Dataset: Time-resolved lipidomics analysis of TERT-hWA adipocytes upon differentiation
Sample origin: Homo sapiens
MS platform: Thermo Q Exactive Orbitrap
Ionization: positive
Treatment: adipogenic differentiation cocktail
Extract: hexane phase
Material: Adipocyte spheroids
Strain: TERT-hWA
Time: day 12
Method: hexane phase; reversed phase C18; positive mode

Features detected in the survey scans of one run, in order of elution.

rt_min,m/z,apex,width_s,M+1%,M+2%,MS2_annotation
20.31,853.725,2.9e7,19,59,19,C53H98O6 [M+Na]+
20.31,869.698,3.6e6,21,64,21,
20.31,921.712,2.9e6,19,60,16,
20.31,904.828,1.7e6,29,63,-,
20.31,989.701,5.8e5,19,74,-,
20.31,849.055,4.8e5,16,-,-,
20.35,848.771,7.7e8,16,58,18,TG 50:2; C53H98O6 [M+NH4]+
20.35,932.864,4.1e6,19,56,21,
20.35,575.504,2.4e6,19,38,-,
20.35,918.848,2.2e6,19,69,20,
20.35,831.747,9.9e5,16,78,52,C53H99O6+
20.35,911.682,5.8e5,19,66,59,
20.35,1057.690,5.1e5,19,54,-,
20.39,577.520,1.7e6,19,41,8,
20.39,848.615,5.8e5,16,-,-,
20.44,829.799,4.4e7,16,57,17,
20.44,828.793,3.0e6,13,-,-,
20.44,848.838,1.6e6,29,81,-,
20.44,857.828,7.0e5,13,57,-,
20.53,822.756,4.7e8,16,57,17,TG 48:1; C51H96O6 [M+NH4]+
20.53,549.488,4.6e6,26,39,-,C35H65O4+
20.53,895.696,2.0e6,13,51,18,
20.53,879.812,7.8e5,34,-,-,
20.53,805.729,6.2e5,16,59,35,
20.57,827.710,2.2e7,21,56,16,C51H96O6 [M+Na]+
20.57,822.675,3.2e6,16,58,18,
20.57,906.848,2.7e6,21,60,22,
20.57,822.693,2.7e6,16,53,22,
20.57,892.832,1.8e6,19,57,19,
20.57,551.504,1.2e6,19,38,10,
20.57,822.629,4.8e5,19,-,-,
20.57,963.682,4.6e5,19,58,-,
20.62,843.684,2.8e6,29,54,21,
20.62,885.666,5.0e5,19,49,42,
20.66,888.801,3.3e6,21,62,-,TG 53:3; C56H102O6 [M+NH4]+
20.66,952.831,6.6e5,40,62,-,C61H110NO6+
20.70,796.740,5.6e7,16,53,15,TG 46:0; C49H94O6 [M+NH4]+
20.70,523.472,9.0e5,16,32,-,C33H63O4+
20.70,880.830,6.4e5,19,49,14,
20.75,801.695,5.3e6,19,54,16,C49H94O6 [M+Na]+
20.75,424.364,3.9e5,1228,-,-,
20.79,817.669,7.0e5,21,57,20,
20.79,806.761,4.3e5,19,63,-,
20.84,862.785,1.2e7,19,62,23,TG 51:2; C54H100O6 [M+NH4]+
20.84,926.817,4.1e6,19,66,-,TG 56:5; C59H104O6 [M+NH4]+
20.84,931.773,7.4e5,19,60,-,C59H104O6 [M+Na]+
20.88,867.741,2.0e6,16,59,19,
20.93,810.755,1.2e6,21,58,16,
20.93,851.712,4.4e5,32,62,-,
20.97,825.695,1.5e6,32,57,-,
21.01,905.757,9.9e5,29,59,-,
21.06,836.770,6.2e6,37,56,18,TG 49:1; C52H98O6 [M+NH4]+
21.06,841.726,1.5e6,19,62,17,C52H98O6 [M+Na]+
21.06,799.679,4.2e5,35,51,-,
21.10,907.771,9.1e6,16,63,21,C57H104O6 [M+Na]+
21.10,923.746,1.8e6,16,66,24,
21.15,902.816,4.0e7,19,63,25,TG 54:3; C57H104O6 [M+NH4]+
21.15,930.846,2.0e6,16,57,-,
21.24,928.831,1.7e6,48,62,-,TG 56:4; C59H106O6 [M+NH4]+
21.28,251.186,9.1e5,1223,-,-,C12H27O5+
21.28,876.873,8.5e5,19,60,-,
21.32,876.802,2.3e8,19,60,20,TG 52:2; C55H102O6 [M+NH4]+
21.32,881.755,2.4e7,19,64,20,C55H102O6 [M+Na]+
21.32,897.729,3.5e6,21,62,25,
21.32,960.894,2.0e6,19,68,25,
21.32,949.743,1.2e6,19,60,18,
21.32,946.879,1.1e6,19,67,20,
21.32,603.535,6.3e5,21,43,-,C39H71O4+
21.37,876.713,1.7e6,16,50,19,
21.37,876.731,1.6e6,13,52,20,
21.37,918.847,6.1e5,24,71,-,
21.37,933.865,5.7e5,21,-,-,
21.46,394.353,5.1e5,1220,-,-,C21H48NO5+
21.50,954.847,5.4e5,35,76,-,C61H108O6 [M+NH4]+
21.55,850.786,2.0e8,19,59,18,
21.55,934.879,1.6e6,19,78,26,
21.55,577.519,1.6e6,27,40,9,C37H69O4+
21.55,920.864,1.0e6,19,60,20,
21.55,923.727,9.9e5,16,62,-,
21.55,907.845,5.5e5,29,-,-,
21.59,855.740,2.1e7,21,59,17,
21.59,892.829,7.0e5,37,52,-,
21.64,871.714,3.0e6,21,58,24,
21.64,916.832,7.1e5,27,69,-,TG 55:3; C58H106O6 [M+NH4]+
21.72,864.801,2.6e6,24,59,20,TG 51:1; C54H102O6 [M+NH4]+
21.81,824.771,6.0e7,16,56,17,
21.81,890.816,1.9e6,43,60,-,TG 53:2; C56H104O6 [M+NH4]+
21.81,551.503,9.3e5,29,42,-,
21.81,908.863,6.8e5,19,60,19,
21.81,834.792,4.6e5,19,55,-,
21.86,829.726,1.2e7,16,57,17,
21.86,845.700,2.1e6,19,56,22,
21.95,838.786,9.9e5,21,55,17,TG 49:0; C52H100O6 [M+NH4]+
22.03,930.849,3.6e6,27,67,24,
22.08,935.804,1.2e6,22,66,23,
22.08,956.865,4.6e5,38,77,-,TG 58:4; C61H110O6 [M+NH4]+
22.08,869.757,4.2e5,38,63,20,
22.13,436.342,4.5e5,46,-,-,
22.22,909.789,3.0e6,22,63,24,C57H106O6 [M+Na]+
22.22,362.927,1.2e6,365,-,-,
22.22,925.763,4.3e5,19,67,-,
22.26,294.939,7.5e5,371,-,-,
22.31,904.834,1.3e7,22,62,22,TG 54:2; C57H106O6 [M+NH4]+
22.35,369.352,4.4e7,16,29,4,C27H45+
22.35,675.679,9.0e6,16,50,12,
22.35,391.285,6.9e6,710,-,-,
22.35,430.914,1.1e6,363,8,-,
22.35,1026.997,9.1e5,16,72,30,
22.35,674.673,5.7e5,13,-,-,
22.40,680.634,1.4e6,21,50,12,
22.40,420.886,7.0e5,312,-,-,
22.44,488.873,5.2e5,304,-,-,
22.49,566.890,4.1e5,352,-,-,
22.53,498.902,6.7e5,355,-,-,
22.58,878.818,1.4e7,16,60,20,TG 52:1; C55H104O6 [M+NH4]+
22.58,883.773,4.3e6,19,62,20,C55H104O6 [M+Na]+
22.62,899.747,6.9e5,16,54,23,
22.84,852.803,4.9e6,16,57,17,
22.84,857.758,1.9e6,16,58,17,
22.84,873.733,4.1e5,16,58,19,
22.94,958.882,1.5e6,19,66,23,TG 58:3; C61H112O6 [M+NH4]+
22.94,963.837,6.2e5,22,68,23,C61H112NaO6+
23.12,932.866,2.3e6,22,67,25,TG 56:2; C59H110O6 [M+NH4]+
23.12,937.822,9.5e5,22,67,23,C59H110O6 [M+Na]+
23.53,906.851,1.0e6,22,60,22,TG 54:1; C57H108O6 [M+NH4]+
23.53,911.806,4.2e5,22,73,19,
23.80,986.913,6.9e5,16,72,27,TG 60:3; C63H116O6 [M+NH4]+
23.85,880.834,4.1e5,19,62,21,TG 52:0; C55H106O6 [M+NH4]+
23.99,960.897,1.4e6,22,69,24,TG 58:2; C61H114O6 [M+NH4]+
23.99,965.852,6.2e5,22,67,25,C61H114O6 [M+Na]+
24.39,934.881,7.4e5,19,68,25,
25.24,962.913,4.2e5,19,64,24,TG 58:1; C61H116O6 [M+NH4]+
26.97,526.362,6.9e5,352,-,-,
27.01,548.505,4.4e6,625,-,-,
27.14,351.244,7.3e5,317,66,-,
27.23,526.864,4.1e5,361,11,-,
27.32,384.773,5.3e5,795,17,-,
27.36,392.288,1.8e6,710,-,-,
27.36,549.508,1.8e6,622,-,-,
27.36,419.316,6.5e5,675,-,-,C26H43O4+
27.41,279.159,6.1e6,713,-,-,C16H23O4+
27.41,545.340,4.3e5,817,-,-,
27.45,284.962,1.1e6,430,-,-,C6H12Cl3O4P [M+H]+
27.45,331.002,6.4e5,667,-,-,
27.45,369.125,5.1e5,715,-,-,
27.50,492.406,4.7e5,659,-,-,C30H54NO4+
27.54,287.222,4.8e5,616,-,-,
27.58,327.008,2.0e6,718,-,-,
27.58,329.005,1.9e6,715,-,-,
27.58,327.078,9.2e5,715,-,-,
27.63,286.959,1.0e6,430,-,-,
27.63,371.316,7.0e5,718,-,-,C22H43O4+
27.67,277.129,4.3e5,737,-,-,C12H21O7+
27.72,438.380,5.2e5,1263,30,-,C23H52NO6+
27.85,313.144,2.3e6,718,22,-,C19H20O4 [M+H]+
27.85,259.191,5.2e5,715,-,-,
27.89,280.163,1.1e6,715,10,-,
28.20,271.146,4.8e5,718,-,-,
28.51,313.193,5.9e5,721,-,-,
29.58,482.406,4.7e5,1242,-,-,C25H56NO7+
30.95,304.249,8.3e5,614,-,-,C16H34NO4+
30.99,553.460,7.2e5,287,-,-,
32.45,413.267,2.9e6,638,27,-,
32.45,383.205,4.7e5,657,-,-,
32.49,301.141,2.1e6,616,-,-,
32.49,335.126,8.4e5,339,23,-,
32.54,312.363,7.0e5,1314,-,-,
32.54,569.434,4.5e5,244,36,-,
32.54,272.942,3.9e5,433,-,-,
32.58,420.886,1.1e6,148,5,30,
32.58,352.898,9.1e5,218,-,-,
32.58,488.873,8.3e5,96,-,-,
32.58,556.861,6.9e5,45,-,-,
32.58,624.848,6.0e5,16,-,-,
32.58,340.929,5.5e5,289,13,-,
32.58,692.835,5.2e5,13,-,-,
32.58,326.378,5.0e5,1338,27,-,
32.58,255.059,4.3e5,606,-,-,
32.58,408.917,4.1e5,201,19,-,
32.58,447.905,4.1e5,53,-,-,
32.63,362.927,1.8e7,11,5,2,
32.63,430.914,1.7e7,11,7,2,
32.63,498.902,1.2e7,11,8,3,
32.63,566.889,8.8e6,11,10,4,
32.63,294.939,8.4e6,11,4,-,
32.63,634.877,7.2e6,11,10,3,
32.63,702.864,6.1e6,11,11,4,
32.63,770.852,4.5e6,11,14,4,
32.63,838.839,3.8e6,11,13,5,
32.63,906.827,2.6e6,11,16,-,
32.63,974.814,2.0e6,11,16,-,
32.63,736.858,1.4e6,8,-,-,
32.63,1042.802,1.4e6,11,17,-,
32.63,668.871,1.3e6,8,-,-,
32.63,804.845,1.2e6,11,-,-,
32.63,872.833,1.0e6,8,-,-,
32.63,1110.789,1.0e6,8,19,-,
32.63,273.168,9.9e5,111,13,-,
32.63,940.820,8.0e5,11,-,-,
32.63,1178.777,6.5e5,8,-,-,
32.63,600.883,4.8e5,8,-,-,
32.63,1008.808,4.8e5,11,-,-,
32.63,760.823,4.1e5,13,-,-,
32.63,1076.796,4.0e5,8,-,-,
32.63,771.353,4.0e5,8,-,-,
32.67,446.888,9.1e5,11,-,-,
32.67,378.901,8.3e5,11,-,-,
32.67,514.876,6.9e5,11,-,-,
32.67,310.913,5.3e5,11,-,-,
32.67,300.896,5.1e5,11,-,-,
32.67,582.864,4.7e5,11,-,-,
32.67,368.883,4.4e5,8,-,-,
